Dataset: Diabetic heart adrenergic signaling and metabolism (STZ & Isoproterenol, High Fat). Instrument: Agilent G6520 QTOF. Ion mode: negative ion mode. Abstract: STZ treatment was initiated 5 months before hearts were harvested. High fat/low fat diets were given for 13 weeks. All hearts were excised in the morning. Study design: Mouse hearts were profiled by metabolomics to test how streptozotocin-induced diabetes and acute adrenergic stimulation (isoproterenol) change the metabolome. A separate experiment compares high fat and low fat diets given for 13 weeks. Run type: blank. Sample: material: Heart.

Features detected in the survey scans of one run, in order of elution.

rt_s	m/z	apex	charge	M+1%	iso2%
670	328.887	4.3e3	-	-	-
670	482.854	3.8e3	-	-	-
670	262.999	2.5e3	-	-	-
670	173.017	1.7e3	-	-	-
670	224.924	1.5e3	-	-	-
670	386.843	1.4e3	-	-	-
670	940.615	1.4e3	-	-	-
671	718.737	5.9e3	-	-	-
671	392.919	5.4e3	-	-	-
671	604.765	4.7e3	-	-	-
671	262.918	3.6e3	-	-	-
671	118.963	2.8e3	-	-	-
671	834.652	2.7e3	1	26	73
671	566.768	2.4e3	-	-	-
671	882.654	2.3e3	-	-	-
671	768.683	1.7e3	-	-	-
671	778.686	1.6e3	-	-	-
671	492.804	1.6e3	-	-	-
672	164.969	3.8e3	-	-	-
672	776.695	3.7e3	-	-	-
672	775.522	3.5e3	-	-	-
672	922.647	2.2e3	-	-	-
672	347.872	1.7e3	-	-	-
673	652.768	4.2e3	-	-	-
673	458.886	4.0e3	-	-	-
673	412.803	3.6e3	-	-	-
673	1046.576	3.5e3	-	-	-
673	1048.573	2.5e3	-	-	-
673	606.763	2.3e3	-	-	-
673	882.658	2.2e3	-	-	-
673	558.758	2.0e3	-	-	-
673	588.811	1.8e3	-	-	-
673	1134.568	1.4e3	-	-	-
674	930.660	5.3e3	1	20	-
674	354.846	4.7e3	-	-	-
674	268.912	4.2e3	-	-	-
674	758.727	4.0e3	-	-	-
674	670.735	3.1e3	1	25	-
674	1028.608	2.1e3	-	-	-
675	410.807	5.6e3	-	-	-
675	394.838	3.6e3	-	-	-
675	198.955	3.0e3	-	-	-
675	500.801	2.5e3	-	-	-
675	330.885	1.5e3	-	-	-
675	720.702	1.4e3	-	-	-
676	306.842	3.1e3	-	-	-
676	624.728	2.0e3	-	-	-
676	818.681	1.8e3	-	-	-
677	410.879	2.0e3	-	-	-
677	470.761	1.9e3	-	-	-
677	664.719	1.7e3	-	-	-
677	370.874	1.4e3	-	-	-
678	460.807	3.8e3	-	-	-
678	556.764	2.8e3	-	-	-
678	367.869	1.3e3	-	-	-
679	452.796	3.0e3	-	-	-
679	712.724	1.8e3	-	-	-
679	156.949	1.6e3	-	-	-
680	516.770	4.5e3	-	-	-
680	344.837	4.1e3	-	-	-
680	264.915	1.4e3	-	-	-
681	288.876	4.0e3	-	-	-
681	402.798	1.6e3	-	-	-
682	248.884	5.4e3	-	-	-
682	346.834	2.6e3	-	-	-
683	203.028	1.8e3	-	-	-
683	401.857	1.4e3	-	-	-
684	203.026	1.8e3	-	-	-
684	508.756	1.4e3	-	-	-
685	662.724	2.6e3	-	-	-
687	510.754	1.5e3	-	-	-
688	182.914	2.3e3	-	-	-
689	238.875	3.4e3	-	-	-
689	574.730	1.5e3	-	-	-
691	474.825	1.6e3	-	-	-
693	283.251	2.3e3	1	25	-
693	508.764	1.3e3	-	-	-
694	195.077	2.6e3	-	-	-
694	240.871	2.3e3	-	-	-
694	258.836	1.5e3	-	-	-
696	105.013	5.0e3	-	-	-
696	178.051	1.7e3	-	-	-
698	826.434	1.8e3	-	-	-
699	522.799	1.5e3	-	-	-
699	402.794	1.4e3	-	-	-
700	304.845	4.9e3	-	-	-
700	131.075	3.8e3	-	-	-
700	231.052	1.8e3	-	-	-
701	840.675	1.6e3	-	-	-
702	726.698	1.5e3	-	-	-
702	108.014	1.4e3	-	-	-
702	744.667	1.3e3	-	-	-
705	514.778	2.0e3	-	-	-
705	362.806	1.9e3	-	-	-
706	580.748	2.1e3	-	-	-
706	220.925	1.6e3	-	-	-
706	734.710	1.4e3	-	-	-
706	233.039	1.3e3	-	-	-
707	116.065	2.5e3	-	-	-
709	262.927	2.2e3	-	-	-
